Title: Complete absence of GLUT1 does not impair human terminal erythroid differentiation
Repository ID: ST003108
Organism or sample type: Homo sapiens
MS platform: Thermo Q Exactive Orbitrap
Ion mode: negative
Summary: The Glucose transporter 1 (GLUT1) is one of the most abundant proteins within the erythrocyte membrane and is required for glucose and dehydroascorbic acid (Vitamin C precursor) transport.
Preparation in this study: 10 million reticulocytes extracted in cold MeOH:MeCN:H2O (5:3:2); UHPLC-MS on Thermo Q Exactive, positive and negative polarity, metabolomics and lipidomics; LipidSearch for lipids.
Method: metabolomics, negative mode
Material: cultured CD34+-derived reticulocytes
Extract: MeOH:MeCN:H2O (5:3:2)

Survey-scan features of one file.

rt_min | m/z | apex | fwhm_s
2.15 | 343.231 | 6.4e3 | 3
2.15 | 167.019 | 4.5e4 | 2
2.15 | 501.434 | 4.4e4 | 2
2.15 | 499.072 | 2.8e4 | 2
2.15 | 526.090 | 2.2e4 | 2
2.15 | 225.007 | 2.0e4 | 2
2.15 | 463.095 | 1.6e4 | 2
2.15 | 501.069 | 1.6e4 | 2
2.15 | 242.038 | 9.8e3 | 2
2.15 | 919.443 | 9.4e3 | 4
2.15 | 226.024 | 6.7e3 | 3
2.15 | 807.587 | 5.2e3 | 3
2.16 | 445.084 | 2.8e4 | 2
2.16 | 313.181 | 2.1e4 | 2
2.16 | 239.165 | 2.0e4 | 3
2.16 | 243.035 | 7.9e3 | 2
2.16 | 207.138 | 6.7e3 | 3
2.16 | 822.574 | 6.3e3 | 4
2.16 | 764.580 | 6.2e3 | 4
2.16 | 358.250 | 5.3e3 | 4
2.16 | 75.007 | 4.6e3 | 4
2.17 | 403.252 | 2.6e4 | 11
2.17 | 769.502 | 2.3e4 | 5
2.17 | 367.160 | 1.5e4 | 7
2.17 | 183.138 | 1.2e4 | 3
2.17 | 778.553 | 1.0e4 | 8
2.17 | 920.446 | 9.4e3 | 3
2.17 | 405.304 | 7.3e3 | 6
2.17 | 173.081 | 6.3e3 | 6
2.17 | 727.548 | 6.3e3 | 4
2.17 | 144.922 | 5.9e3 | 4
2.17 | 417.268 | 5.3e3 | 4
2.17 | 417.304 | 5.2e3 | 2
2.17 | 319.228 | 2.1e4 | 2
2.17 | 846.537 | 1.2e4 | 5
2.17 | 185.081 | 7.3e3 | 5
2.17 | 327.254 | 7.0e3 | 2
2.17 | 289.087 | 6.5e3 | 5
2.17 | 829.578 | 4.6e3 | 3
2.17 | 199.006 | 4.3e3 | 5
2.18 | 600.203 | 1.2e4 | 4
2.18 | 344.173 | 5.8e3 | 5
2.19 | 399.251 | 6.0e3 | 3
2.20 | 313.238 | 2.2e4 | 3
2.20 | 539.338 | 1.7e4 | 2
2.20 | 405.286 | 5.3e3 | 4
2.20 | 361.278 | 4.8e3 | 3
2.20 | 635.336 | 5.7e4 | 2
2.20 | 319.140 | 4.5e4 | 2
2.20 | 662.354 | 4.3e4 | 2
2.20 | 423.112 | 3.3e4 | 2
2.20 | 351.072 | 1.3e4 | 18
2.20 | 187.096 | 9.7e3 | 7
2.20 | 686.970 | 7.1e3 | 3
2.20 | 242.176 | 6.9e3 | 4
2.20 | 378.304 | 6.7e3 | 5
2.20 | 548.238 | 6.1e3 | 3
2.21 | 857.518 | 5.4e4 | 2
2.21 | 343.170 | 3.2e4 | 16
2.21 | 845.533 | 2.5e4 | 5
2.21 | 291.160 | 2.5e4 | 2
2.21 | 211.170 | 2.2e4 | 3
2.21 | 357.246 | 2.2e4 | 14
2.21 | 227.201 | 1.5e4 | 5
2.21 | 512.361 | 1.2e4 | 7
2.21 | 585.528 | 7.4e3 | 4
2.21 | 871.548 | 6.7e3 | 2
2.21 | 745.557 | 6.3e3 | 7
2.22 | 339.236 | 3.1e4 | 12
2.22 | 705.571 | 1.7e4 | 4
2.22 | 895.443 | 1.7e4 | 5
2.22 | 725.490 | 1.5e4 | 2
2.22 | 752.559 | 1.2e4 | 7
2.22 | 611.329 | 1.1e4 | 6
2.22 | 680.550 | 1.1e4 | 3
2.22 | 507.120 | 9.4e3 | 2
2.22 | 142.923 | 9.0e3 | 6
2.22 | 441.263 | 8.6e3 | 5
2.22 | 671.447 | 8.6e3 | 7
2.22 | 615.359 | 8.5e3 | 6
2.22 | 474.222 | 8.5e3 | 5
2.22 | 588.341 | 7.8e3 | 4
2.22 | 131.070 | 7.2e3 | 3
2.22 | 247.170 | 4.4e4 | 1
2.22 | 293.212 | 3.9e4 | 3
2.22 | 291.196 | 2.2e4 | 2
2.22 | 342.176 | 1.5e4 | 17
2.22 | 497.292 | 1.5e4 | 2
2.22 | 321.243 | 1.4e4 | 3
2.22 | 468.233 | 1.3e4 | 14
2.22 | 521.219 | 1.3e4 | 7
2.22 | 267.196 | 1.3e4 | 10
2.22 | 842.464 | 1.2e4 | 6
2.23 | 144.044 | 1.4e4 | 15
2.23 | 159.065 | 1.4e4 | 7
2.23 | 354.203 | 1.2e4 | 11
2.23 | 134.992 | 3.9e4 | 1
2.23 | 513.237 | 3.6e4 | 13
2.23 | 446.241 | 3.4e4 | 33
2.23 | 147.029 | 3.2e4 | 1
2.23 | 133.984 | 3.1e4 | 1
2.23 | 777.547 | 2.8e4 | 13
2.23 | 283.228 | 2.5e4 | 8
2.23 | 381.195 | 2.0e4 | 10
2.23 | 151.039 | 1.9e4 | 7
2.23 | 390.276 | 1.9e4 | 12
2.23 | 285.207 | 1.8e4 | 2
2.23 | 98.023 | 1.4e4 | 3
2.23 | 198.063 | 1.4e4 | 11
2.23 | 527.253 | 1.4e4 | 7
2.23 | 367.243 | 1.2e4 | 3
2.23 | 472.258 | 1.0e4 | 16
2.24 | 531.248 | 1.3e4 | 11
2.24 | 848.474 | 1.2e4 | 11
2.24 | 409.262 | 1.2e4 | 6
2.24 | 281.212 | 9.2e3 | 9
2.25 | 100.966 | 8.4e3 | 4
2.25 | 921.458 | 1.2e4 | 2
2.25 | 285.243 | 1.0e4 | 3
2.26 | 467.232 | 5.0e4 | 18
2.26 | 821.533 | 4.9e4 | 6
2.26 | 412.171 | 4.2e4 | 15
2.26 | 378.292 | 3.5e4 | 21
2.26 | 847.548 | 3.0e4 | 5
2.26 | 614.358 | 2.5e4 | 22
2.26 | 766.515 | 1.2e4 | 7
2.26 | 724.528 | 1.2e4 | 4
2.26 | 779.517 | 1.1e4 | 3
2.26 | 476.278 | 8.0e3 | 2
2.26 | 526.293 | 7.6e3 | 2
2.26 | 330.291 | 6.8e3 | 4
2.26 | 335.150 | 4.4e4 | 2
2.26 | 528.272 | 4.3e4 | 3
2.26 | 450.296 | 4.3e4 | 22
2.26 | 150.888 | 2.2e4 | 2
2.26 | 833.518 | 1.8e4 | 4
2.26 | 573.090 | 1.7e4 | 3
2.26 | 413.166 | 1.6e4 | 13
2.26 | 367.214 | 1.6e4 | 15
2.26 | 134.864 | 1.3e4 | 5
2.26 | 611.329 | 1.2e4 | 5
2.26 | 501.281 | 1.1e4 | 4
2.26 | 327.254 | 1.1e4 | 2
2.26 | 345.283 | 9.0e3 | 4
2.26 | 379.244 | 8.0e3 | 4
2.26 | 548.238 | 7.1e3 | 5
2.26 | 706.572 | 6.9e3 | 4
2.26 | 619.482 | 6.4e3 | 4
2.26 | 156.065 | 5.8e3 | 7
2.27 | 671.417 | 1.7e4 | 2
2.27 | 745.502 | 1.2e4 | 4
2.27 | 819.551 | 6.6e3 | 4
2.27 | 417.268 | 5.4e3 | 3
2.28 | 505.211 | 4.2e4 | 2
2.28 | 459.206 | 2.6e4 | 2
2.28 | 241.038 | 2.2e4 | 3
2.28 | 525.201 | 1.6e4 | 5
2.28 | 871.443 | 1.2e4 | 4
2.28 | 197.013 | 8.9e3 | 14
2.28 | 257.212 | 8.8e3 | 4
2.28 | 126.904 | 8.7e3 | 7
2.28 | 468.289 | 4.6e4 | 25
2.28 | 425.185 | 4.2e4 | 17
2.28 | 298.046 | 3.5e4 | 3
2.28 | 363.184 | 2.2e4 | 9
2.28 | 600.109 | 2.0e4 | 3
2.28 | 431.218 | 1.4e4 | 5
2.28 | 785.506 | 1.3e4 | 13
2.28 | 589.337 | 1.2e4 | 17
2.28 | 575.088 | 9.3e3 | 2
2.28 | 311.259 | 8.5e3 | 9
2.28 | 381.260 | 8.3e3 | 3
2.28 | 822.574 | 6.9e3 | 6
2.28 | 113.925 | 6.4e3 | 6
2.29 | 295.228 | 5.1e4 | 3
2.29 | 343.267 | 2.8e4 | 18
2.29 | 415.317 | 2.7e4 | 6
2.29 | 403.288 | 2.2e4 | 14
2.29 | 405.287 | 1.4e4 | 10
2.29 | 692.972 | 9.1e3 | 4
2.29 | 743.488 | 9.0e3 | 3
2.29 | 135.049 | 5.7e3 | 5
2.30 | 366.221 | 4.6e4 | 14
2.30 | 264.160 | 2.2e4 | 3
2.30 | 299.222 | 1.7e4 | 2
2.30 | 871.534 | 1.1e4 | 4
2.30 | 95.023 | 1.1e4 | 11
2.30 | 734.412 | 1.1e4 | 2
2.30 | 705.980 | 8.1e3 | 4
2.30 | 239.128 | 8.0e3 | 7
2.30 | 417.303 | 7.4e3 | 4
2.30 | 128.958 | 7.0e3 | 10
2.30 | 745.138 | 6.6e3 | 7
2.30 | 816.449 | 5.8e3 | 5
2.30 | 141.091 | 4.7e3 | 4
2.30 | 313.238 | 3.4e4 | 3
2.30 | 361.278 | 6.1e3 | 5
2.30 | 138.894 | 6.0e3 | 6
2.30 | 159.918 | 5.7e3 | 5
2.31 | 475.321 | 1.8e4 | 2
2.31 | 122.023 | 8.5e3 | 4
2.31 | 433.262 | 6.6e3 | 7
2.32 | 602.333 | 3.2e4 | 2
2.32 | 575.314 | 2.1e4 | 2
2.32 | 505.374 | 1.5e4 | 1
2.32 | 301.166 | 1.1e4 | 3
2.32 | 185.117 | 8.4e3 | 3
2.32 | 503.208 | 8.0e3 | 3
2.32 | 769.502 | 4.4e4 | 4
2.32 | 447.064 | 9.4e3 | 2
2.33 | 145.049 | 1.7e4 | 4
2.33 | 171.065 | 5.6e3 | 3
2.34 | 216.012 | 5.1e3 | 2
2.34 | 145.031 | 5.6e3 | 2
2.36 | 635.479 | 4.2e4 | 2
2.36 | 431.211 | 2.9e4 | 5
2.36 | 741.498 | 2.4e4 | 5
2.36 | 859.534 | 2.4e4 | 5
2.36 | 339.326 | 1.9e4 | 5
2.36 | 591.390 | 1.0e4 | 6
2.36 | 325.257 | 7.7e3 | 10
2.36 | 287.994 | 7.0e3 | 5
2.36 | 269.212 | 4.1e4 | 2
2.36 | 795.517 | 3.6e4 | 4
2.36 | 455.276 | 1.9e4 | 8
2.36 | 585.528 | 1.2e4 | 7
2.36 | 897.457 | 1.1e4 | 5
2.36 | 169.086 | 1.1e4 | 7
2.36 | 88.002 | 9.1e3 | 15
2.36 | 122.031 | 7.7e3 | 8
2.36 | 137.985 | 7.6e3 | 2
2.36 | 235.170 | 7.5e3 | 2
2.36 | 159.101 | 5.8e3 | 3
2.36 | 116.892 | 5.3e3 | 3
2.37 | 225.185 | 4.6e4 | 2
2.37 | 535.408 | 1.7e4 | 3
2.37 | 404.328 | 1.7e4 | 15
2.37 | 157.049 | 7.6e3 | 3
2.38 | 138.018 | 5.3e4 | 22
2.38 | 132.866 | 4.3e4 | 11
2.38 | 329.288 | 3.6e4 | 11
2.38 | 136.897 | 3.2e4 | 2
2.38 | 575.174 | 2.4e4 | 2
2.38 | 692.471 | 2.3e4 | 7
2.38 | 443.352 | 2.2e4 | 1
2.38 | 750.544 | 2.1e4 | 6
2.38 | 183.044 | 1.8e4 | 21
2.38 | 727.442 | 1.7e4 | 1
2.38 | 123.901 | 1.6e4 | 4
2.38 | 111.018 | 1.5e4 | 12
2.38 | 191.107 | 1.5e4 | 4
2.38 | 485.270 | 1.5e4 | 3
2.38 | 509.260 | 1.3e4 | 9
2.38 | 245.103 | 1.3e4 | 5
2.38 | 598.370 | 1.2e4 | 5
2.38 | 248.079 | 1.2e4 | 5
2.38 | 475.381 | 1.1e4 | 14
2.38 | 173.044 | 1.1e4 | 8
2.38 | 173.117 | 9.8e3 | 8
2.38 | 704.597 | 9.4e3 | 5
2.38 | 869.555 | 9.4e3 | 3
2.38 | 613.559 | 8.7e3 | 14
2.38 | 727.548 | 7.8e3 | 2
2.38 | 225.061 | 2.1e4 | 3
2.38 | 525.310 | 1.1e4 | 17
2.38 | 702.538 | 1.1e4 | 4
2.38 | 199.097 | 6.8e3 | 3
2.38 | 298.156 | 6.7e3 | 10
2.39 | 243.053 | 4.6e4 | 2
2.39 | 501.087 | 4.5e4 | 1
2.39 | 285.065 | 3.6e4 | 2
2.39 | 686.969 | 2.9e4 | 4
2.39 | 705.480 | 2.6e4 | 5
2.39 | 92.020 | 1.4e4 | 2
2.39 | 787.533 | 1.3e4 | 4
2.39 | 365.342 | 1.2e4 | 4
2.39 | 397.332 | 1.2e4 | 4
2.39 | 856.606 | 1.1e4 | 2
2.39 | 135.044 | 8.6e3 | 34
2.39 | 529.138 | 4.8e4 | 4
2.39 | 271.228 | 4.2e4 | 2
2.39 | 823.548 | 4.1e4 | 5
2.39 | 301.217 | 3.5e4 | 2
2.39 | 227.021 | 3.1e4 | 2
2.39 | 211.046 | 3.0e4 | 2
2.39 | 530.139 | 2.8e4 | 2
2.39 | 524.111 | 2.6e4 | 2
2.39 | 427.218 | 2.5e4 | 5
2.39 | 74.988 | 2.3e4 | 3
2.39 | 573.310 | 1.8e4 | 3
2.39 | 762.508 | 1.7e4 | 3
2.39 | 309.174 | 1.5e4 | 5
2.39 | 481.302 | 1.5e4 | 5
2.39 | 759.617 | 1.5e4 | 4
2.39 | 195.044 | 1.4e4 | 5
2.39 | 791.599 | 1.2e4 | 5
2.39 | 367.243 | 1.0e4 | 3
2.39 | 849.563 | 9.9e3 | 5
2.39 | 651.288 | 9.4e3 | 6
2.40 | 377.273 | 4.6e4 | 28
2.40 | 313.217 | 3.9e4 | 1
2.40 | 671.446 | 3.2e4 | 4
2.40 | 700.480 | 2.8e4 | 2
2.40 | 642.575 | 2.5e4 | 10
2.40 | 722.973 | 2.5e4 | 3
2.40 | 312.172 | 2.5e4 | 4
2.40 | 709.964 | 2.2e4 | 5
2.40 | 713.488 | 1.9e4 | 3
2.40 | 535.404 | 1.9e4 | 8
2.40 | 469.284 | 1.7e4 | 5
2.40 | 722.470 | 1.7e4 | 4
2.40 | 672.956 | 1.6e4 | 6
2.40 | 594.881 | 1.5e4 | 4
2.40 | 199.133 | 1.4e4 | 3
2.40 | 718.530 | 1.1e4 | 7
2.40 | 810.526 | 9.4e3 | 4
2.40 | 683.448 | 9.3e3 | 4
2.40 | 201.112 | 6.0e3 | 14
2.40 | 391.306 | 5.3e4 | 24
2.40 | 705.980 | 2.0e4 | 4
2.40 | 597.368 | 1.8e4 | 15
2.40 | 696.957 | 1.5e4 | 6
2.40 | 514.239 | 1.1e4 | 5
2.40 | 465.306 | 1.1e4 | 13
2.40 | 182.988 | 6.8e3 | 7
2.41 | 435.261 | 7.6e3 | 4
2.42 | 339.290 | 1.8e4 | 2
2.43 | 187.097 | 4.6e4 | 4
2.43 | 755.347 | 1.6e4 | 2
2.43 | 602.333 | 9.1e3 | 2
2.44 | 653.406 | 5.2e4 | 2
2.44 | 347.153 | 2.0e4 | 2
2.44 | 911.565 | 1.0e4 | 5
2.44 | 157.049 | 6.2e3 | 2
2.44 | 113.925 | 9.2e3 | 5
2.44 | 216.012 | 8.9e3 | 6
2.44 | 704.972 | 6.4e3 | 7
2.45 | 173.081 | 4.1e4 | 2
2.45 | 298.046 | 1.2e4 | 3
2.45 | 431.317 | 9.7e3 | 2
2.45 | 156.065 | 7.5e3 | 4
2.45 | 110.974 | 7.4e3 | 7
2.45 | 277.217 | 3.1e4 | 3
2.45 | 251.201 | 1.1e4 | 5
2.45 | 136.862 | 1.0e4 | 5
2.45 | 179.055 | 7.9e3 | 2
2.45 | 706.482 | 7.6e3 | 7
2.45 | 213.149 | 6.0e3 | 4
2.45 | 141.922 | 5.2e3 | 3
2.45 | 181.024 | 5.2e3 | 3
2.45 | 83.929 | 4.4e3 | 3
2.46 | 158.126 | 1.0e4 | 18
2.46 | 367.244 | 8.0e3 | 24
2.46 | 119.945 | 7.2e3 | 2
2.47 | 409.254 | 1.0e4 | 5
2.47 | 129.018 | 9.2e3 | 13
2.47 | 330.291 | 7.2e3 | 4
2.47 | 289.087 | 7.2e3 | 6
2.47 | 239.201 | 3.9e4 | 3
2.48 | 118.931 | 4.1e4 | 17
2.48 | 640.352 | 3.6e4 | 2
2.48 | 171.138 | 3.2e4 | 2
2.48 | 392.309 | 1.6e4 | 9
2.48 | 185.081 | 1.2e4 | 3
2.48 | 764.580 | 1.1e4 | 19
2.48 | 472.224 | 1.0e4 | 13
2.48 | 873.549 | 9.2e3 | 3
2.48 | 848.474 | 8.6e3 | 12
2.48 | 767.519 | 8.5e3 | 14
2.48 | 135.049 | 7.6e3 | 10
2.48 | 327.254 | 7.4e3 | 4
2.48 | 102.018 | 7.2e3 | 4
2.48 | 160.942 | 6.8e3 | 7
2.48 | 187.060 | 5.9e3 | 3
2.48 | 170.045 | 5.2e3 | 3
2.49 | 91.020 | 4.9e4 | 9
2.49 | 451.291 | 4.3e4 | 24
2.49 | 502.294 | 2.4e4 | 4
2.49 | 250.144 | 2.4e4 | 2
2.49 | 835.533 | 1.7e4 | 5
2.49 | 839.563 | 1.3e4 | 13
2.49 | 185.117 | 1.2e4 | 15
2.49 | 378.303 | 1.1e4 | 10
2.49 | 719.487 | 1.1e4 | 6
2.49 | 337.017 | 9.6e3 | 11
2.49 | 238.094 | 8.8e3 | 4
2.49 | 288.072 | 8.8e3 | 10
2.49 | 116.961 | 8.2e3 | 3
2.49 | 569.328 | 8.1e3 | 4
2.49 | 150.001 | 7.3e3 | 2
2.49 | 768.518 | 7.2e3 | 10
2.49 | 85.028 | 6.5e3 | 10
2.49 | 213.055 | 6.0e3 | 6
2.49 | 155.070 | 5.8e3 | 6
2.49 | 127.039 | 5.8e3 | 4
2.49 | 561.158 | 4.5e3 | 3
2.49 | 473.220 | 3.8e4 | 20
2.49 | 299.259 | 2.3e4 | 2
2.49 | 136.897 | 2.2e4 | 4
2.49 | 535.410 | 1.9e4 | 7
